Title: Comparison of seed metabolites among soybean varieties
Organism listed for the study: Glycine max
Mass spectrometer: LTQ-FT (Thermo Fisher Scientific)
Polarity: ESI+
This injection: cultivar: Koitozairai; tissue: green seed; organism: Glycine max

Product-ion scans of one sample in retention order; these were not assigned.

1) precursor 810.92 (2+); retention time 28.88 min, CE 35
ProductMz	308.19	538.35	666.19	679.83	680.50	681.44	722.66	723.68	727.76	736.72	737.62	788.17	789.04	793.42	994.55	1065.64	1066.61	1164.57	1165.65	1166.63	1221.63	1222.72
relative abundance	3	3	22	34	43	8	16	4	7	100	26	21	3	10	5	9	4	20	13	4	11	8

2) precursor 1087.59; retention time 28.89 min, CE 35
ProductMz	405.51	423.40	441.21	456.51	457.30	511.33	580.74	581.35	583.57	599.20	613.51	614.48	615.51	669.27	748.76	757.97	759.56	760.87	938.68	939.36	940.19	941.17
relative abundance	26	78	8	6	7	11	8	100	7	35	8	8	9	15	7	6	10	11	17	25	19	70

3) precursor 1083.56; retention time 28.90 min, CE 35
ProductMz	397.26	409.19	419.53	437.33	455.39	473.32	580.42	581.18	595.16	598.95	613.24	649.33	738.80	739.42	744.89	756.40	757.09	774.40	775.05	849.08	937.03	937.69
relative abundance	3	3	8	34	49	10	4	33	14	8	57	5	13	9	13	9	18	3	7	3	100	5

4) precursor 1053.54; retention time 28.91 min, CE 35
ProductMz	419.42	437.23	455.22	497.17	513.75	559.59	581.17	595.57	599.18	655.00	691.29	739.22	756.98	774.64	888.46	889.70	973.65	975.59	1007.47	1023.27	1035.52	1037.65
relative abundance	59	62	17	18	19	18	80	78	80	20	22	100	50	91	16	65	30	18	22	17	21	21

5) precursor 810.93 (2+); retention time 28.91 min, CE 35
ProductMz	665.84	666.63	671.47	679.88	680.60	681.54	722.68	723.66	728.29	736.70	737.64	787.86	788.65	793.35	994.46	1065.57	1066.66	1164.57	1165.67	1166.70	1221.61	1222.73
relative abundance	12	9	4	37	39	4	15	4	4	100	17	10	10	6	4	9	5	21	13	4	8	4

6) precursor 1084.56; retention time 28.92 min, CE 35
ProductMz	419.39	437.42	438.51	455.31	456.39	473.18	581.17	582.19	595.33	599.04	613.34	614.43	649.22	739.05	740.14	745.09	756.88	757.82	775.15	936.42	937.09	938.16
relative abundance	3	22	3	44	6	12	36	5	6	14	44	8	4	19	5	7	23	5	8	5	100	18

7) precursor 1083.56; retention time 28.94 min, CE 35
ProductMz	401.57	419.52	437.39	455.39	473.30	563.36	581.16	595.51	598.78	599.42	613.28	631.12	649.39	738.97	745.14	756.89	774.98	810.81	921.06	936.52	937.16
relative abundance	2	5	21	47	13	2	49	6	8	15	41	5	6	18	14	25	15	3	4	6	100

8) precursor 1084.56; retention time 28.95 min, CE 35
ProductMz	419.41	437.35	455.34	456.50	473.38	580.60	581.25	582.15	595.62	596.52	598.49	599.30	613.29	614.48	739.18	745.08	746.09	756.90	758.05	774.84	937.07	938.22
relative abundance	7	19	38	5	9	8	30	7	6	4	3	14	39	8	22	9	4	25	5	8	100	28

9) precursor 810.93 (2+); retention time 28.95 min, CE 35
ProductMz	308.16	666.09	667.07	680.11	681.06	722.57	723.46	727.56	736.64	737.45	738.12	787.86	788.63	793.67	994.45	1065.61	1067.66	1164.65	1165.72	1166.73	1221.67	1222.65
relative abundance	4	17	5	58	11	17	3	5	100	12	5	9	17	7	6	9	3	17	12	4	8	10

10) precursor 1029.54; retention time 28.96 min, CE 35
ProductMz	330.86	333.17	338.71	363.42	365.57	405.49	407.19	423.41	509.35	526.83	533.54	581.40	599.35	684.85	685.49	690.92	702.60	720.83	866.87	883.04	967.01	992.52
relative abundance	3	2	4	3	4	22	2	88	4	10	6	100	9	7	5	16	27	4	5	99	4	2

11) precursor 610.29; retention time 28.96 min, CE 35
ProductMz	195.17	196.31	236.13	365.29	366.28	368.23	369.21	380.41	395.22	396.39	397.31	398.30	399.22	434.16	436.31	448.28	449.35	450.25	577.27	578.28	591.41	592.33
relative abundance	15	3	8	11	3	12	3	3	5	7	89	25	3	3	12	100	22	3	26	11	3	3

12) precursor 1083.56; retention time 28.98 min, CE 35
ProductMz	365.43	419.64	427.47	437.47	455.38	473.28	581.10	595.55	598.66	599.52	613.29	703.06	739.04	745.10	756.68	757.52	774.94	875.42	920.91	937.04	1053.24	1065.82
relative abundance	4	5	3	20	49	14	37	8	19	3	31	3	23	7	17	5	4	3	3	100	5	3

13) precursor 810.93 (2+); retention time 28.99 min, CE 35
ProductMz	308.23	665.86	666.67	679.81	680.55	681.67	722.65	723.33	727.81	736.64	737.59	787.88	788.73	793.26	794.17	1065.53	1066.66	1164.58	1165.65	1166.69	1221.74	1222.72
relative abundance	4	9	9	35	36	6	17	3	6	100	16	12	10	6	6	9	4	16	9	5	12	5

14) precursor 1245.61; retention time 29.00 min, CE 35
ProductMz	579.45	581.02	615.57	633.05	727.69	807.54	880.62	1021.55	1062.90	1083.74	1094.63	1178.80	1179.50	1207.69	1229.77
relative abundance	14	24	79	100	48	8	11	37	53	32	66	42	19	33	10

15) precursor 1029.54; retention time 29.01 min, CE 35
ProductMz	295.55	309.02	331.53	383.21	405.63	419.12	423.45	429.47	441.15	526.99	581.34	586.10	598.79	619.47	701.81	703.26	751.56	849.20	881.11	883.14	892.14	964.09
relative abundance	7	9	17	10	14	7	100	9	7	19	95	9	8	11	15	25	7	17	7	85	9	20

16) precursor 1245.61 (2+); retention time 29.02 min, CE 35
ProductMz	365.35	418.67	421.37	439.42	457.38	463.26	553.82	562.14	598.26	615.40	633.10	919.06	937.17	1064.15	1095.05	1101.67
relative abundance	26	35	61	22	13	28	9	32	23	100	63	21	54	22	18	33

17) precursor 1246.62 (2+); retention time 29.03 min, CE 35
ProductMz	458.01	513.57	535.63	579.49	597.22	615.51	633.39	776.04	783.02	918.91	936.56	1095.37	1101.42	1113.08	1178.46	1179.08	1180.13	1208.15	1216.99	1402.48	1605.83	1727.78
relative abundance	13	9	17	58	40	100	11	11	11	20	45	10	17	67	98	24	20	17	12	16	21	14

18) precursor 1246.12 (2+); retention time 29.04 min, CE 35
ProductMz	361.62	403.78	421.32	439.36	457.26	465.77	535.39	579.69	597.43	615.19	632.95	651.17	782.41	811.19	909.43	1067.45	1094.83	1095.99	1112.52	1179.02	1191.31	1206.18
relative abundance	69	24	32	100	38	24	23	41	74	93	87	54	22	98	82	14	44	20	60	84	17	35

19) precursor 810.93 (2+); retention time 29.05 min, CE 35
ProductMz	666.20	671.14	680.04	680.94	722.67	723.45	727.83	736.67	737.44	738.16	764.26	788.16	789.08	793.23	994.51	1065.47	1066.48	1164.63	1165.64	1166.64	1221.63	1222.65
relative abundance	18	5	66	16	15	4	7	100	26	5	3	21	4	8	3	13	5	20	12	3	7	7

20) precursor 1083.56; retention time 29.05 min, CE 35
ProductMz	315.22	397.43	437.41	455.38	473.25	577.30	581.18	595.34	598.14	598.98	613.39	623.32	677.35	739.09	743.63	757.05	920.01	937.12	938.12	1012.70	1056.00	1065.57
relative abundance	3	6	15	14	7	12	11	25	4	21	30	4	4	18	11	14	7	100	9	4	7	3

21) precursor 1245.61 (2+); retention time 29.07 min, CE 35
ProductMz	366.23	439.56	499.32	553.27	579.37	581.73	614.87	843.14	1041.67	1064.38	1094.94	1162.19	1178.72	1207.77	1397.85
relative abundance	12	18	20	27	55	48	86	37	8	28	41	86	100	19	14

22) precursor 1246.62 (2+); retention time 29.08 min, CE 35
ProductMz	409.59	437.45	439.13	439.82	457.24	517.40	571.47	615.39	633.14	651.21	784.11	882.57	935.39	966.22	1068.58	1069.21	1081.72	1094.73	1095.79	1178.75	1181.14	1197.14
relative abundance	9	13	46	13	56	11	22	35	13	17	14	9	12	14	22	10	19	45	10	100	11	27

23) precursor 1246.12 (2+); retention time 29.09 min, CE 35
ProductMz	381.34	420.52	425.21	579.08	583.16	597.30	607.58	615.35	633.12	777.21	818.73	903.64	962.89	1064.18	1095.05	1095.68	1161.04	1165.35	1181.51	1215.80	1550.27	1894.99
relative abundance	8	11	29	20	5	100	59	93	30	16	41	15	37	17	6	26	30	25	29	19	54	31

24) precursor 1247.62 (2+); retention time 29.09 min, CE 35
ProductMz	367.91	439.41	457.32	562.51	570.45	615.40	633.20	634.86	712.05	729.58	747.57	853.16	976.49	1052.50	1094.90	1095.84	1099.15	1156.52	1169.96	1178.54	1179.81	1231.21
relative abundance	62	26	20	39	61	73	39	19	22	27	20	27	43	33	38	32	25	61	62	56	100	27

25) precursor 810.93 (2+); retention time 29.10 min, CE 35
ProductMz	666.12	667.09	680.06	681.08	722.63	727.48	728.26	736.61	737.49	738.13	787.90	788.62	792.80	793.52	994.44	1065.56	1066.52	1164.56	1165.62	1166.68	1221.70	1222.67
relative abundance	16	5	57	15	13	3	5	100	14	4	8	10	4	7	6	7	4	16	10	4	9	6

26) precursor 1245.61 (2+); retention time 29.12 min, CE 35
ProductMz	437.32	457.06	597.24	609.17	615.46	633.01	726.45	750.09	789.28	965.39	1092.90	1111.56	1113.45	1162.70	1164.09	1667.62	1903.70
relative abundance	35	100	15	20	41	15	24	19	17	89	51	21	45	17	28	32	13

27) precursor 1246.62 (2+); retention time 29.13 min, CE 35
ProductMz	406.39	421.62	424.41	439.50	457.36	558.38	579.59	597.46	609.61	615.23	633.04	765.28	810.39	861.04	890.01	936.61	1096.30	1098.55	1111.00	1177.46	1199.87	1420.58
relative abundance	20	32	29	33	43	22	22	23	16	100	27	26	61	42	31	76	25	24	42	32	33	19

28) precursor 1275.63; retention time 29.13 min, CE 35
ProductMz	409.44	421.62	439.44	457.41	543.57	553.70	561.55	579.48	597.34	615.47	633.20	650.97	794.78	811.75	813.37	919.11	961.89	1094.47	1095.09	1124.44	1184.95	1193.83
relative abundance	11	30	27	22	10	7	25	19	36	43	8	11	19	9	10	8	11	16	8	7	20	100

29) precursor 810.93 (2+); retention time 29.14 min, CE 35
ProductMz	308.25	665.93	666.61	680.15	681.11	722.65	723.53	727.52	728.15	736.66	737.71	788.22	789.07	793.53	994.47	1065.52	1066.50	1164.62	1165.65	1166.66	1221.61	1222.67
relative abundance	3	9	11	65	10	19	3	4	4	100	22	22	3	11	4	7	4	21	13	4	8	6

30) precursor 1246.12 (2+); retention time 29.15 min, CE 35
ProductMz	441.58	790.27	964.95	966.25	1065.56	1097.36	1098.29	1191.13	1215.26	1346.40
relative abundance	100	30	42	35	30	22	10	36	25	89

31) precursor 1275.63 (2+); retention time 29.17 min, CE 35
ProductMz	421.53	433.53	439.41	457.38	513.45	535.93	549.73	579.25	597.46	615.35	727.58	764.84	777.27	813.33	1094.11	1094.92	1184.71	1185.53	1193.79	1293.92	1555.51	1604.20
relative abundance	100	15	99	68	9	8	18	32	52	82	18	7	8	25	9	20	38	21	55	10	12	11

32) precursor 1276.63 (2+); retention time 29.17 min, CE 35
ProductMz	421.41	439.30	440.26	457.33	579.53	597.36	598.39	615.34	633.11	813.20	814.01	901.15	924.65	936.74	1094.64	1184.24	1185.30	1187.41	1194.01	1194.76	1735.71	1736.88
relative abundance	36	48	13	29	10	19	12	64	26	57	6	8	8	13	9	12	8	7	100	9	6	8

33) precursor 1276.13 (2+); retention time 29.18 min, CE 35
ProductMz	421.54	439.31	440.35	457.43	579.54	597.43	615.30	616.50	633.02	634.60	813.21	937.25	938.07	1106.26	1112.95	1184.92	1185.57	1187.33	1193.58	1194.41	1574.98	1604.33
relative abundance	40	44	10	40	29	35	72	13	13	8	13	7	9	13	7	17	30	10	25	100	10	7

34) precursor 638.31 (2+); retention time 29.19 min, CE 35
ProductMz	195.18	221.00	305.47	395.33	403.40	425.33	427.30	493.40	494.40	495.31	527.40	539.57	540.77	565.35	568.96	573.89	605.58	607.28	608.36	618.85	619.73	621.00
relative abundance	27	10	27	34	11	49	17	20	49	24	17	14	10	28	65	36	26	100	11	27	18	22

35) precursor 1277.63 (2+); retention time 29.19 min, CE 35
ProductMz	421.41	439.33	440.35	457.29	579.46	596.99	597.67	615.33	616.33	633.12	813.11	814.27	936.84	937.80	1094.76	1095.87	1106.32	1184.59	1185.71	1193.77	1194.81	1737.47
relative abundance	55	50	19	51	17	20	19	83	47	28	95	30	33	20	26	19	15	21	37	57	100	17

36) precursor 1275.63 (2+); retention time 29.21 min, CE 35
ProductMz	381.60	421.26	439.50	457.25	553.03	561.61	579.56	596.70	597.40	615.32	633.10	813.23	865.86	883.47	936.71	945.22	1119.04	1184.93	1187.50	1193.82	1736.20	1737.17
relative abundance	11	27	100	59	10	18	13	14	50	83	34	15	10	12	23	9	13	15	19	37	9	13

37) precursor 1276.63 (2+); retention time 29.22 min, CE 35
ProductMz	421.39	422.47	439.34	457.38	579.24	597.23	615.32	616.19	633.11	813.15	924.55	937.32	945.05	1106.19	1184.63	1185.36	1186.20	1193.35	1194.23	1407.08	1736.19	1737.94
relative abundance	33	6	26	28	16	29	49	11	26	57	7	7	9	7	17	7	9	7	100	6	11	9

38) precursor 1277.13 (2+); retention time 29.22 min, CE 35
ProductMz	421.48	439.33	440.42	457.36	579.38	597.37	598.40	615.25	616.49	633.07	813.25	814.28	936.64	937.49	945.25	1094.01	1094.93	1112.66	1184.63	1185.33	1193.88	1194.75
relative abundance	43	34	10	34	15	41	11	100	21	33	59	17	16	16	26	11	13	12	23	31	61	68

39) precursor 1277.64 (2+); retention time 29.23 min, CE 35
ProductMz	421.39	422.48	439.44	440.46	457.26	579.50	580.48	597.59	614.75	615.35	616.25	632.88	633.85	813.12	814.26	937.34	1094.73	1184.92	1185.78	1193.26	1194.35	1195.11
relative abundance	58	24	68	38	60	23	29	31	23	100	34	31	25	100	65	31	23	42	46	31	90	70

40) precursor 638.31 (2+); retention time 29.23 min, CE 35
ProductMz	313.29	349.27	363.53	395.58	424.51	425.36	427.46	449.29	474.35	475.63	483.42	493.44	508.74	520.27	527.72	605.69	607.50	608.21	621.51	622.37	945.50	1100.25
relative abundance	6	6	13	12	5	11	45	7	6	5	18	20	11	7	44	16	100	14	13	9	6	8

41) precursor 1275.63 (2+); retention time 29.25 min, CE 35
ProductMz	403.73	409.38	421.45	439.30	457.39	579.46	597.45	615.16	633.06	711.20	813.45	918.76	937.10	978.59	1112.79	1184.74	1193.62	1554.83	1582.87	1604.75	1735.96	1762.74
relative abundance	22	11	97	100	24	53	77	73	9	12	21	14	39	22	11	58	74	10	9	12	16	18

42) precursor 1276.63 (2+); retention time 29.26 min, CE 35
ProductMz	421.41	439.40	457.32	579.48	580.57	597.38	615.32	616.30	632.67	633.41	813.24	814.31	936.60	1094.90	1105.91	1112.34	1184.76	1185.55	1187.39	1193.87	1194.64	1737.11
relative abundance	37	52	54	26	14	51	96	17	14	14	94	23	24	17	15	15	32	17	15	100	51	13

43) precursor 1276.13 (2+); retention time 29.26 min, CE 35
ProductMz	403.47	421.44	439.41	457.38	597.35	615.21	616.26	632.94	650.92	711.44	813.15	814.02	901.54	937.00	1094.90	1095.61	1105.89	1113.06	1185.06	1187.10	1193.47	1194.36
relative abundance	8	35	59	34	61	93	10	15	8	10	30	8	21	14	14	12	16	10	45	13	18	100

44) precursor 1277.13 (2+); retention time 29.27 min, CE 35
ProductMz	421.45	422.49	439.42	440.45	457.25	458.35	597.29	615.29	616.26	632.90	633.83	813.20	814.20	901.21	936.82	945.16	1094.80	1184.86	1185.86	1193.97	1194.75	1736.96
relative abundance	50	18	74	15	49	15	38	100	29	41	13	95	45	13	24	17	15	47	15	56	68	14

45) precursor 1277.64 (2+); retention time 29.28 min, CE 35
ProductMz	421.45	439.27	440.31	457.23	458.40	579.49	597.39	598.40	615.41	616.45	633.33	634.33	813.31	814.24	815.25	937.00	1185.39	1193.76	1194.62	1736.16	1737.17	1738.26
relative abundance	25	57	11	37	10	10	21	9	80	19	30	11	55	27	9	18	37	33	100	14	18	13

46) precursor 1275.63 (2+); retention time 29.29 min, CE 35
ProductMz	403.55	421.48	439.31	457.37	475.53	535.36	539.49	579.36	597.37	615.38	747.52	812.99	883.13	919.34	936.80	1095.01	1113.00	1172.78	1185.85	1193.74	1194.82	1200.92
relative abundance	6	72	78	38	16	14	6	41	86	100	9	16	41	10	20	9	6	30	17	40	9	10

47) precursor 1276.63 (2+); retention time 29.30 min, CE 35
ProductMz	421.41	422.36	439.36	457.30	535.23	553.32	579.42	597.25	615.33	616.36	633.05	782.76	813.19	814.20	936.92	1094.50	1184.70	1185.64	1186.86	1193.62	1194.47	1735.46
relative abundance	41	8	49	31	9	9	9	34	69	12	34	10	45	14	27	11	25	12	8	40	100	9

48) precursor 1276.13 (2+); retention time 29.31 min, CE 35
ProductMz	403.43	421.36	439.29	457.42	553.20	597.37	598.60	615.32	616.44	632.36	633.47	813.15	883.48	918.85	945.15	1094.64	1184.84	1186.69	1193.89	1194.74	1562.19	1574.76
relative abundance	20	67	46	53	12	45	20	100	11	12	24	82	12	26	15	14	37	20	91	34	11	12

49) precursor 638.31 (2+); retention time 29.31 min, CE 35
ProductMz	380.40	393.31	394.39	424.76	425.51	427.33	431.32	448.03	495.42	497.40	519.19	526.19	527.55	581.99	588.61	605.56	607.50	608.33	618.41	701.63	735.59	945.37
relative abundance	7	9	20	10	8	26	13	10	8	33	7	20	38	11	19	10	100	21	18	15	51	19

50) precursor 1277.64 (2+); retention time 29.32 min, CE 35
ProductMz	421.41	439.34	440.54	457.25	458.30	579.40	597.42	615.29	616.29	632.88	633.78	813.09	814.16	937.03	938.17	1094.82	1185.10	1186.14	1193.88	1194.68	1195.76	1737.61
relative abundance	55	83	16	56	14	17	55	100	21	47	24	80	25	20	17	23	44	20	39	69	16	15

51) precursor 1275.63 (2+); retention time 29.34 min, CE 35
ProductMz	421.68	439.31	457.40	597.39	615.30	632.94	811.03	813.23	882.42	919.15	923.87	945.35	962.21	1059.93	1124.80	1184.82	1193.66	1194.32	1431.73	1552.91	1562.68	1905.14
relative abundance	42	80	89	67	100	32	37	25	20	28	19	19	30	19	23	74	80	36	20	27	28	22

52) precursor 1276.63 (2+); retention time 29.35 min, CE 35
ProductMz	421.41	439.43	457.39	561.73	597.46	615.16	616.27	620.88	632.98	651.03	813.20	814.26	945.15	1077.36	1094.86	1114.09	1176.25	1184.52	1185.32	1193.82	1194.73	1198.33
relative abundance	36	51	45	13	49	100	42	12	35	12	68	14	14	15	16	14	12	19	20	45	41	12

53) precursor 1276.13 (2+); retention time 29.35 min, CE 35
ProductMz	407.31	409.42	421.13	439.44	457.40	553.90	579.52	597.46	615.20	616.67	633.10	693.50	810.98	813.25	937.01	1094.67	1095.58	1106.22	1124.58	1184.78	1193.71	1221.16
relative abundance	13	12	47	75	31	17	16	49	100	15	40	11	24	89	12	14	11	12	20	43	79	13

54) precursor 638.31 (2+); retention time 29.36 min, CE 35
ProductMz	204.10	274.19	358.37	375.53	424.71	425.43	427.24	441.56	474.04	494.46	503.35	538.06	547.49	595.37	607.44	608.27	618.59	620.71	625.57	626.27	813.30	945.11
relative abundance	7	9	9	20	4	5	14	8	16	10	16	6	18	21	100	35	12	19	11	15	43	7

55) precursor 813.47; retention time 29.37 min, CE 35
ProductMz	421.40	439.33	440.31	457.35	458.33	579.36	597.39	615.33	616.35	633.07	667.06	680.25	681.07	722.85	723.65	736.40	737.34	738.24	788.88	789.73	793.90	794.55
relative abundance	17	41	6	43	6	10	26	60	6	8	11	27	42	5	23	17	100	21	15	6	6	7

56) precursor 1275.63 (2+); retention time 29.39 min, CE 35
ProductMz	378.76	399.59	421.48	457.20	579.56	597.30	615.28	810.55	901.25	918.73	919.62	945.23	1095.79	1124.28	1142.22	1163.59	1186.27	1194.00	1207.78	1603.36	1703.93
relative abundance	8	15	64	37	67	100	92	28	6	17	16	13	22	7	49	17	34	75	10	35	31

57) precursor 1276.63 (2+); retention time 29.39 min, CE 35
ProductMz	403.68	421.31	422.44	439.33	457.34	458.52	553.26	579.22	597.41	615.31	633.07	764.34	813.20	814.33	936.97	945.35	1094.83	1185.29	1186.76	1194.15	1195.03	1575.73
relative abundance	15	60	17	43	57	20	21	53	15	100	23	12	59	46	14	29	28	44	14	68	25	9

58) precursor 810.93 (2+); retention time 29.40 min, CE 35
ProductMz	666.13	667.13	679.86	680.56	681.57	722.71	723.63	727.77	736.65	737.56	788.15	789.10	793.34	794.15	994.57	1065.53	1066.56	1164.54	1165.64	1166.72	1221.57	1222.58
relative abundance	20	4	38	34	6	15	3	6	100	22	19	4	6	4	6	10	6	21	14	3	10	7

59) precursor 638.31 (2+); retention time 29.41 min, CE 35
ProductMz	184.03	195.18	346.45	366.46	368.29	379.21	397.48	427.06	428.38	448.27	475.83	486.18	516.82	525.54	527.77	564.76	572.73	607.42	608.48	620.52	621.50	1198.41
relative abundance	15	32	17	18	8	8	26	11	15	15	41	14	11	14	29	35	7	100	30	33	55	22

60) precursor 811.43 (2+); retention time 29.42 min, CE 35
ProductMz	665.90	666.56	679.86	680.59	681.55	722.64	723.61	727.82	736.67	737.63	788.14	789.18	793.64	994.51	995.50	1065.44	1066.45	1164.62	1165.61	1166.65	1221.73	1222.67
relative abundance	8	7	31	32	4	17	4	7	100	15	19	5	6	6	3	9	4	17	11	5	9	6
